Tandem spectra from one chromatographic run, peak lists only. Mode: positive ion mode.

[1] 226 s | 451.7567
big peaks (33-100%):
173.129
mid-size peaks (8-33%):
401.228,384.201,352.199,351.699,302.170,254.161,237.134,201.124,174.133,86.099
small peaks (0-8%):
449.236,429.222,417.252,373.232,342.700,293.160,271.183,255.164,230.079,217.135,212.140,202.082,185.101,185.059,128.109,120.085,118.088

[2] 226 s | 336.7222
big peaks (33-100%):
327.210,299.217,214.128
mid-size peaks (8-33%):
328.212,326.225,300.220,282.190,231.159,197.105,187.148,186.136,169.111,157.109,155.081,132.103,112.088,86.100
small peaks (0-8%):
310.188,309.202,251.156,237.135,233.154,219.163,213.143,169.137,154.099,140.086,110.074

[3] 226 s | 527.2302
big peaks (33-100%):
276.041
mid-size peaks (8-33%):
300.152,263.100,258.108,240.100,221.095,185.129,157.134,129.105,120.084,104.054,86.100
small peaks (0-8%):
520.201,464.207,447.235,415.151,412.186,387.164,352.115,241.082,235.112,233.097,229.115,201.123,188.072,173.129,173.095,159.089

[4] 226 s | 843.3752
big peaks (33-100%):
843.371,459.248
mid-size peaks (8-33%):
841.384,840.398,840.357,800.399,415.235,229.158
small peaks (0-8%):
841.870,840.486,826.373,790.772,782.376,744.272,734.857,710.913,706.411,696.397,672.867,670.082,665.335,572.203,501.180,486.218,367.242,345.145,261.157,146.054

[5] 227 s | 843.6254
big peaks (33-100%):
843.628
mid-size peaks (8-33%):
643.253,459.246,229.158
small peaks (0-8%):
841.895,840.443,839.669,839.614,839.503,838.375,836.627,832.634,829.357,768.368,754.345,691.282,649.233,636.321,611.337,573.221,572.221,503.175,502.186,501.194,388.097,247.153,218.125,86.115

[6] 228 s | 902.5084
big peaks (33-100%):
902.511,861.139
mid-size peaks (8-33%):
862.134,861.640,861.385,860.890
small peaks (0-8%):
899.510,876.101,872.387,868.143,861.878,854.112,844.112,843.013,842.907,823.092,794.770,687.369,686.288,650.269,647.293,643.291,609.177,572.232,473.182,263.151,260.195,218.119

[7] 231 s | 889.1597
big peaks (33-100%):
844.128,843.879,843.626,843.377,843.124
mid-size peaks (8-33%):
887.489,844.631,844.373,843.705
small peaks (0-8%):
887.618,885.465,845.166,845.112,844.728,832.190,831.423,827.871,812.453,769.679,710.848,659.341,528.545,429.271,409.244,389.160,244.129,228.130,215.140

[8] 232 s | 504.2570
big peaks (33-100%):
201.124
mid-size peaks (8-33%):
451.233,417.242,397.206,379.200,330.150,329.147,312.120,288.204,279.166,263.136,260.140,230.076,229.118,228.134,214.121,202.127,175.120,169.098,147.115,136.081,130.089,120.084,86.100
small peaks (0-8%):
245.183,229.154,185.123,156.104

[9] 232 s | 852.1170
big peaks (33-100%):
852.114,843.621
mid-size peaks (8-33%):
850.438,849.640,849.453,849.377,844.378,844.122,843.859,843.376,633.260
small peaks (0-8%):
850.489,849.874,848.462,847.868,845.362,843.123,832.950,818.310,808.011,788.951,738.286,642.318,636.305,527.293,232.083,229.164,215.142

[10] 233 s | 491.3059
big peaks (33-100%):
486.253,468.365,383.276,284.126,263.140,256.129,203.139,155.084,120.083,102.058,86.103
mid-size peaks (8-33%):
479.327,415.227,390.235,376.183,370.217,351.201,285.130,263.100,253.165,229.156,229.124,226.172,225.171,215.146,201.124,87.099,84.047

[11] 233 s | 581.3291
big peaks (33-100%):
581.327
mid-size peaks (8-33%):
579.752,575.648,557.293,537.974,531.968,517.330,511.359,496.356,486.253,446.776,390.243,386.242,284.128,256.131,243.142,233.151,229.158,226.119,215.136,203.140,201.123,188.071,132.104,129.104,120.083,86.101,84.086

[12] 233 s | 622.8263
big peaks (33-100%):
457.230,358.158,245.075
mid-size peaks (8-33%):
613.819,458.221,429.228,411.220,359.160,340.150,330.164,312.159,265.151,233.151,230.117,229.154,229.115,215.137,213.161,201.124,136.080
small peaks (0-8%):
614.325,557.279,442.227,412.210,258.106,240.098,223.111,166.084

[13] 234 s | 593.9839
big peaks (33-100%):
593.981,591.328
mid-size peaks (8-33%):
592.338,590.996,590.669,589.337,585.271,503.271,483.222,426.202,278.155,229.159,229.113,215.139,156.081,136.077,129.106,120.084
small peaks (0-8%):
592.000,585.322,574.235,545.346,502.302,385.208,367.219,315.187,237.120,187.109

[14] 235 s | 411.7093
big peaks (33-100%):
372.184,263.136,166.087,159.092,120.083
mid-size peaks (8-33%):
410.202,351.207,335.135,327.182,326.179,302.205,258.159,257.160,244.093,233.162,224.104,217.135,201.123,187.107,183.113,170.057,160.096,144.089,132.083,130.068,129.105,129.063,84.084

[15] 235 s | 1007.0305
big peaks (33-100%):
1007.026
small peaks (0-8%):
1005.521,1005.435,1004.524,1004.355,1004.232,1002.232,997.882,990.748,961.516,951.745,910.118,891.058,863.591,861.633,861.396,852.121,843.880,720.340,716.911,702.889,660.200,640.316,585.293,557.365,475.245,244.133,229.150

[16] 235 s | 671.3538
big peaks (33-100%):
263.138
mid-size peaks (8-33%):
669.414,585.296,457.266,340.183,323.170,264.141
small peaks (0-8%):
669.838,669.717,669.493,668.344,664.848,573.793,568.265,544.287,488.246,458.271,431.214,324.170,318.129,295.175,228.138,227.099,217.137,215.141,132.106,130.067,120.081

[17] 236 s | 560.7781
big peaks (33-100%):
398.166,380.143,299.172,251.102,242.148,223.107,120.085
mid-size peaks (8-33%):
513.499,498.238,497.230,493.225,446.246,373.181,370.169,355.228,300.173,287.132,263.138,261.161,231.170,224.110,201.125,186.086,171.114,147.115,143.120,132.103,86.101

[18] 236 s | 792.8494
big peaks (33-100%):
229.153
mid-size peaks (8-33%):
790.841,787.377,559.226,455.180,323.163,230.159
small peaks (0-8%):
791.332,790.424,789.426,780.954,774.712,759.982,730.332,709.700,701.150,699.240,682.375,679.274,674.267,659.299,560.236,531.238,360.100,337.183,328.223,296.066,183.159

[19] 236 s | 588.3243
big peaks (33-100%):
588.323,573.327,460.250,261.160,233.165,231.096,227.175,199.182,120.084
mid-size peaks (8-33%):
574.335,558.281,504.240,494.758,494.266,457.248,390.195,344.180,344.147,325.150,263.136,245.184,244.095,243.138,229.148,229.120,169.134,159.092,86.100

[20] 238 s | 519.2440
big peaks (33-100%):
120.083
mid-size peaks (8-33%):
398.165,294.121,293.113,287.140,266.128,265.118,232.120,215.143,213.089,187.143,159.092,136.074,132.102,121.088,86.101
small peaks (0-8%):
405.178,366.224,342.142,279.166,269.131,235.130,207.122,199.108,186.111,171.110,143.120,129.102

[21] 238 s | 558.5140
big peaks (33-100%):
398.164,381.150,380.145,251.101,223.107,201.122
mid-size peaks (8-33%):
497.233,494.226,493.226,399.167,370.173,360.211,353.155,288.131,287.133,270.116,252.101,231.170,229.117,186.088,159.094,147.109,136.076,132.105,130.086,130.067,120.081,86.100

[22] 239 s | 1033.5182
big peaks (33-100%):
1033.517,628.330
mid-size peaks (8-33%):
1030.517,904.455,903.509,902.427,804.354,803.350,742.423,742.384,741.403,629.332,618.279,497.230,398.165
small peaks (0-8%):
1017.993,905.415,903.437,884.414,859.909,840.013,787.379,673.256,670.314,491.176,457.325,407.196,173.097

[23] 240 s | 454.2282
big peaks (33-100%):
343.159,230.077,229.154
mid-size peaks (8-33%):
344.162,277.119,272.159,249.120,202.080,199.181,132.103,120.084,115.090,114.055,113.073,86.101
small peaks (0-8%):
326.126,316.169,315.169,298.130,261.165,242.112,233.159,231.079,230.154,227.177,225.125,184.071,133.105

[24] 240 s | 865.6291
big peaks (33-100%):
865.619,861.620,861.380,861.127,860.879,860.626
mid-size peaks (8-33%):
863.426,862.428,862.179,862.109,861.910,860.438,859.101,853.665,844.386,838.870,825.376,817.879,750.405,658.326,553.709,253.124,229.157
small peaks (0-8%):
727.087,717.274,554.221,488.738,455.153

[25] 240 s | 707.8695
big peaks (33-100%):
576.297,424.211,415.257,413.237
mid-size peaks (8-33%):
692.068,687.521,640.823,593.298,592.784,577.300,549.314,548.315,502.240,477.230,406.188,389.143,385.247,314.146,295.165,244.089,243.136,231.166,229.155,188.069,187.109,185.089,136.079,120.082

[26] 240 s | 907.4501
big peaks (33-100%):
907.449,565.299,490.224,343.161
mid-size peaks (8-33%):
904.468,891.417,890.416,889.424,865.465,864.477,864.434,852.854,776.347,759.324,620.266,619.273,613.340,601.279,548.345,548.265,530.264,418.224,405.187,391.193,289.181,277.118,230.072,187.106

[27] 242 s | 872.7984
big peaks (33-100%):
279.134
mid-size peaks (8-33%):
872.795,871.120,870.388,870.108,869.606,869.445,866.148,843.427,835.430,627.002,558.753,557.316,519.306,461.267,280.135
small peaks (0-8%):
869.849,856.837,852.125,836.214,833.840,661.134,643.255,641.338,597.183,558.301,485.230,420.226

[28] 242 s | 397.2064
big peaks (33-100%):
229.117,201.123,120.083
mid-size peaks (8-33%):
385.131,302.137,277.123,272.162,255.132,250.133,249.120,243.142,215.135,201.164,145.100,141.066,132.104,114.057,113.077
small peaks (0-8%):
304.184,288.218,276.134,266.161,258.878,197.124,186.093,184.096,110.073,93.047

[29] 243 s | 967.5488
big peaks (33-100%):
967.550,527.280
mid-size peaks (8-33%):
739.433,738.441,737.451,626.345,528.288,441.269,342.205,298.179,230.116
small peaks (0-8%):
964.467,957.841,925.828,907.393,870.622,868.263,854.560,720.444,630.291,627.370,538.324,510.328,470.225,461.123,413.277,280.165,184.158

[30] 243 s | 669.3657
big peaks (33-100%):
585.307,323.169,263.139
mid-size peaks (8-33%):
669.371,667.357,666.320,574.268,572.704,568.276,559.806,535.224,533.308,531.206,500.745,477.803,429.273,367.189,357.187,327.208,324.182,264.142,251.101,229.154,187.109,185.170,132.104,120.082,101.074

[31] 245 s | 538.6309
big peaks (33-100%):
263.137
mid-size peaks (8-33%):
509.710,492.386,488.810,477.938,459.019,434.363,413.208,401.150,398.165,313.148,283.141,280.203,279.169,264.142,259.148,245.131,233.166,230.227,229.154,226.123,215.140,185.163,181.025,159.087,120.083,117.090,84.052

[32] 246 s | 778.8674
big peaks (33-100%):
778.871,647.337,537.287,485.277,484.273,260.157,243.134,242.151
mid-size peaks (8-33%):
776.356,757.343,756.670,741.414,682.748,665.368,648.336,629.349,624.336,619.339,588.351,456.281,447.215,424.203,407.224,371.188,356.232,355.229,295.164,172.107

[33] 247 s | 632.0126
big peaks (33-100%):
632.012
mid-size peaks (8-33%):
286.139,278.150,147.117
small peaks (0-8%):
630.228,629.290,625.998,586.299,506.789,498.298,399.226,385.248,371.225,341.211,270.194,263.136,237.117,229.156,214.132,199.083,187.107,185.091,173.132,132.084,129.105,128.105,120.082,86.102

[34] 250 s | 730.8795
big peaks (33-100%):
730.877,259.100
mid-size peaks (8-33%):
729.332,728.740,728.402,728.339,728.078,727.926,625.674,601.842,588.290,571.345,567.327,544.243,519.244,511.264,504.269,415.247,372.185,344.195,331.175,263.137,260.198,203.066,166.085,157.134,120.085,86.101

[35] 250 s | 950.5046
big peaks (33-100%):
730.400,729.392
mid-size peaks (8-33%):
950.493,948.526,948.459,908.605,891.459,886.148,877.457,876.456,780.416,732.379,731.405,632.334,615.333,614.323,585.303,572.813,557.305,535.293,473.227,472.251,458.237,438.237,415.240,318.145,268.161,116.075

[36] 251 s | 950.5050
big peaks (33-100%):
876.456,730.390,729.391,458.236
mid-size peaks (8-33%):
891.465,890.974,877.455,861.126,733.377,732.381,731.387,730.877,673.859,632.335,615.346,615.316,614.323,594.317,586.316,585.307,535.283,517.281,472.258,464.240,415.237,318.142,187.111,116.074

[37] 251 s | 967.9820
big peaks (33-100%):
967.978,964.207
mid-size peaks (8-33%):
966.424,965.521,965.194,964.960,964.882,964.546,963.897,959.992,948.083,904.373,855.503,825.893,719.758,547.308,458.248,374.227,199.175
small peaks (0-8%):
965.598,963.859,962.780,902.934,889.113,878.353,870.918,852.348,483.762

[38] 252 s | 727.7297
big peaks (33-100%):
727.724,215.139,187.145
mid-size peaks (8-33%):
330.166,216.144,188.148
small peaks (0-8%):
725.680,725.618,725.407,722.396,722.071,721.733,721.395,704.351,642.315,591.279,557.329,547.252,490.232,472.294,426.193,375.204,331.167,247.145,229.150,212.103,182.082,120.081

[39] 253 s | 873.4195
big peaks (33-100%):
643.257,572.214,501.181
mid-size peaks (8-33%):
870.113,756.364,644.254,573.266,573.223,502.187,473.183,388.098,273.073,185.135
small peaks (0-8%):
870.355,855.621,787.357,747.370,574.254,555.208,426.249,342.091,256.162,240.131,203.070,187.149,141.109,129.107,88.043

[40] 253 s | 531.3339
big peaks (33-100%):
215.142,187.145
mid-size peaks (8-33%):
495.336,482.295,428.247,361.251,357.177,339.164,284.196,272.160,226.159,188.141,185.099,171.116,129.104,120.082
small peaks (0-8%):
499.321,456.257,430.222,389.183,373.201,326.173,268.124,252.137,241.154,203.106,181.098,127.087

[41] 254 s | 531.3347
big peaks (33-100%):
215.137,187.145
mid-size peaks (8-33%):
500.275,482.268,396.258,385.237,367.231,353.222,303.170,302.172,284.195,260.150,250.118,242.191,226.158,213.159,199.109,197.127,188.150,171.113,157.099,136.078,129.105,101.081,86.103
small peaks (0-8%):
341.234,185.165,120.089

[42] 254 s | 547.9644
big peaks (33-100%):
519.759,519.273,355.268,279.166,270.182,213.160,185.166,166.085,143.119,120.084
mid-size peaks (8-33%):
533.823,490.751,437.215,435.253,383.265,370.189,356.268,336.183,318.184,271.185,231.164,229.154,214.116,186.128,167.088,136.081,129.104,86.100

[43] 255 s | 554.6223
big peaks (33-100%):
517.311,343.156,276.134,230.076,229.154,202.085,120.084
mid-size peaks (8-33%):
554.616,548.617,546.303,528.288,522.298,518.309,470.281,446.274,389.226,359.247,298.143,280.128,279.169,277.129,269.125,259.105,201.127,187.071,165.102,121.086,86.098

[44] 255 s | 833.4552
big peaks (33-100%):
831.928,831.432
mid-size peaks (8-33%):
828.353,800.421,747.913,691.878,665.361,657.367,615.348,614.349,585.309,584.824,558.295,486.250,229.156,215.138
small peaks (0-8%):
831.792,827.797,801.454,680.026,666.366,665.849,602.336,575.229,548.378,487.266,365.214,120.084

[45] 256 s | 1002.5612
big peaks (33-100%):
1002.561,913.520,800.427,783.420,782.413,669.332,486.270
mid-size peaks (8-33%):
914.513,896.506,895.502,816.471,801.438,784.413,764.405,754.428,688.342,687.346,670.338,630.382,614.326,600.305,543.292,517.304,487.272,428.251,373.189,287.165,159.092

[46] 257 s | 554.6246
big peaks (33-100%):
276.135,120.085
mid-size peaks (8-33%):
522.301,517.305,446.290,433.213,389.220,344.256,326.245,284.131,279.166,277.140,259.111,230.080,229.151,213.159,202.082,165.101
small peaks (0-8%):
549.629,516.326,490.107,488.714,448.805,261.157,248.091,212.065,185.138,174.141

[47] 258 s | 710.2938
big peaks (33-100%):
710.291
mid-size peaks (8-33%):
598.208,597.200,411.131,298.139,284.107,279.100,229.147,229.116,219.084,217.120,183.160,120.082
small peaks (0-8%):
681.627,674.281,663.188,637.523,595.812,581.277,541.148,512.794,433.743,342.172,294.216,263.137,256.125,226.115,217.085

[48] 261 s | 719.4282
big peaks (33-100%):
719.429,717.429,571.327,471.294,358.211,246.093
mid-size peaks (8-33%):
707.810,669.701,600.350,572.323,564.627,556.306,473.284,472.262,458.274,458.240,430.243,360.207,360.170,359.210,359.167,356.215,341.219,313.195,245.131,244.133,228.179,227.179

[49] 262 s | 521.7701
big peaks (33-100%):
512.766,120.082
mid-size peaks (8-33%):
513.264,507.218,497.272,417.256,389.264,360.153,340.165,270.187,267.133,263.140,261.158,249.121,213.084,121.088,103.060
small peaks (0-8%):
513.768,484.234,466.116,438.169,420.179,419.032,418.270,373.063,269.140,264.135,233.163

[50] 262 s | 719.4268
big peaks (33-100%):
719.423,571.326,554.291,472.257,359.172,246.091
mid-size peaks (8-33%):
632.021,605.307,572.327,570.353,543.343,526.307,473.257,458.250,455.241,453.237,444.262,440.284,427.235,376.179,360.202,360.173,341.217,319.186,318.184,229.155,227.179,120.083

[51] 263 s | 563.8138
big peaks (33-100%):
545.519,530.810,506.895,504.780,504.263,502.497,470.202,451.724,435.749,434.191,426.239,414.207,404.779,397.241,379.228,342.690,332.154,313.118,312.161,308.670,279.163,261.161,229.154,197.134,173.127,159.094,136.090,120.087

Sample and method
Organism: Homo sapiens
Acquired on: maXis
Method: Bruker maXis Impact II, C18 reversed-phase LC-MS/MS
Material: sputum
Clinical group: cystic fibrosis
Extract: ethyl acetate and methanol
Title: Longitudinal CF Sputum Samples
